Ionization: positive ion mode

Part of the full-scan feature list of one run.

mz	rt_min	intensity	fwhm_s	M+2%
154.998	55.57	1.2e4	34	-
1101.619	55.59	2.9e4	18	-
377.041	55.61	2.1e4	10	-
545.943	55.61	1.0e4	9	-
1123.057	55.61	9.5e3	12	-
810.839	55.64	3.5e4	12	-
829.389	55.66	1.4e4	9	-
312.000	55.69	2.5e4	9	-
1495.779	55.71	2.6e4	9	-
153.998	55.71	2.6e4	15	-
310.994	55.71	1.6e4	13	-
812.403	55.71	1.3e4	55	-
311.988	55.74	2.4e4	39	-
311.992	55.79	4.2e4	34	-
405.216	55.79	2.8e4	10	-
154.001	55.79	2.8e4	10	-
305.144	55.79	2.7e4	10	-
818.397	55.79	2.0e4	24	-
819.371	55.81	8.9e3	9	-
312.998	55.89	5.1e4	16	-
1101.633	55.89	3.4e4	18	-
405.460	55.89	3.1e4	16	-
534.936	55.89	2.2e4	16	-
405.456	55.89	9.0e3	52	-
405.470	55.89	8.9e3	28	-
810.339	55.91	5.8e4	13	-
812.422	55.91	4.5e4	21	-
641.271	55.91	4.4e4	24	-
405.210	55.91	3.3e4	13	-
551.854	55.91	3.3e4	9	-
154.001	55.91	3.3e4	6	-
570.326	55.91	2.7e4	7	-
309.986	55.91	2.5e4	15	-
269.948	55.91	2.3e4	10	-
811.458	55.91	1.9e4	15	-
1116.058	55.91	1.7e4	24	-
810.476	55.91	1.4e4	13	-
545.946	55.91	1.3e4	13	-
1217.519	55.91	1.3e4	27	-
1361.214	55.91	1.2e4	12	-
203.096	55.91	1.2e4	18	-
818.376	55.91	1.2e4	12	-
736.385	55.91	1.1e4	13	-
818.399	55.91	1.1e4	6	-
1361.717	55.91	9.9e3	10	-
1123.056	55.91	9.9e3	9	-
405.219	55.91	9.5e3	16	-
1115.026	55.91	9.4e3	9	-
304.629	55.91	9.2e3	37	-
611.310	55.91	9.1e3	18	-
540.932	55.91	8.8e3	10	-
1280.562	55.91	8.7e3	10	-
1123.651	55.94	3.4e4	13	-
154.001	55.94	3.4e4	9	-
235.178	55.94	2.3e4	13	-
405.463	55.94	2.2e4	6	-
311.005	55.94	1.3e4	16	-
154.002	55.94	1.2e4	18	-
810.302	55.94	1.1e4	7	-
1118.692	55.94	9.5e3	7	-
265.954	55.96	5.8e4	13	-
835.412	55.98	1.2e4	13	-
1217.468	55.98	9.4e3	12	-
541.282	56.01	4.7e4	15	-
534.938	56.01	2.5e4	34	-
626.345	56.01	1.9e4	15	-
541.616	56.01	1.7e4	4	-
405.451	56.01	1.6e4	9	-
608.266	56.01	1.5e4	12	-
826.410	56.01	1.5e4	18	-
1116.562	56.01	1.2e4	12	-
154.998	56.01	1.1e4	34	-
562.338	56.01	1.0e4	21	-
533.265	56.01	1.0e4	12	-
641.290	56.01	9.0e3	15	-
562.345	56.01	8.9e3	10	-
304.634	56.03	4.3e4	25	-
380.032	56.03	4.1e4	30	-
1335.872	56.03	2.0e4	12	-
1080.222	56.03	1.9e4	15	-
308.997	56.03	1.8e4	21	-
265.951	56.03	1.7e4	10	-
555.307	56.06	1.1e4	19	-
312.998	56.16	3.6e4	12	-
811.902	56.16	2.9e4	15	-
818.396	56.16	2.0e4	25	-
153.998	56.16	1.8e4	30	-
812.405	56.16	1.3e4	22	-
812.923	56.16	1.1e4	54	-
305.138	56.16	1.1e4	13	-
550.837	56.16	1.1e4	33	-
378.030	56.18	1.4e4	21	-
818.898	56.23	2.4e4	10	-
1102.621	56.23	2.2e4	18	-
818.871	56.23	2.0e4	10	-
540.594	56.23	1.2e4	12	-
223.522	56.23	9.8e3	18	-
269.948	56.28	2.5e4	36	-
305.145	56.28	2.0e4	9	-
611.278	56.28	1.4e4	10	-
1361.217	56.28	1.3e4	15	-
611.302	56.28	1.2e4	12	-
117.590	56.28	1.2e4	13	-
541.617	56.28	1.1e4	21	-
540.622	56.28	1.1e4	18	-
1217.521	56.28	1.1e4	12	-
553.263	56.28	1.1e4	10	-
545.945	56.30	1.5e4	19	-
819.919	56.30	1.3e4	42	-
404.707	56.30	1.1e4	16	-
265.955	56.33	5.3e4	13	-
405.217	56.33	8.7e3	15	-
810.339	56.36	5.4e4	18	-
541.283	56.36	4.4e4	10	-
154.001	56.36	3.9e4	13	-
834.911	56.36	3.5e4	18	-
405.210	56.36	3.3e4	18	-
307.989	56.36	2.8e4	12	-
309.986	56.36	2.1e4	18	-
540.940	56.36	1.4e4	13	-
203.097	56.36	1.3e4	13	-
1218.523	56.36	1.1e4	13	-
381.036	56.36	1.1e4	12	-
550.856	56.36	1.1e4	10	-
265.956	56.36	1.1e4	6	-
611.268	56.36	9.6e3	10	-
1114.525	56.36	9.6e3	10	-
808.410	56.36	9.4e3	10	-
811.944	56.36	8.7e3	13	-
551.353	56.38	4.5e4	10	-
154.999	56.38	1.7e4	28	-
306.980	56.38	9.7e3	22	-
117.590	56.38	9.3e3	12	-
236.184	56.43	5.6e4	21	-
154.001	56.48	2.2e4	27	-
236.184	56.50	4.4e4	7	-
378.041	56.50	1.2e4	22	-
304.648	56.60	1.4e4	9	-
570.828	56.65	1.6e4	27	-
235.183	56.73	4.1e4	8	-
1217.518	56.73	1.1e4	10	-
812.404	56.80	9.7e3	18	-
818.872	56.86	9.5e3	12	-
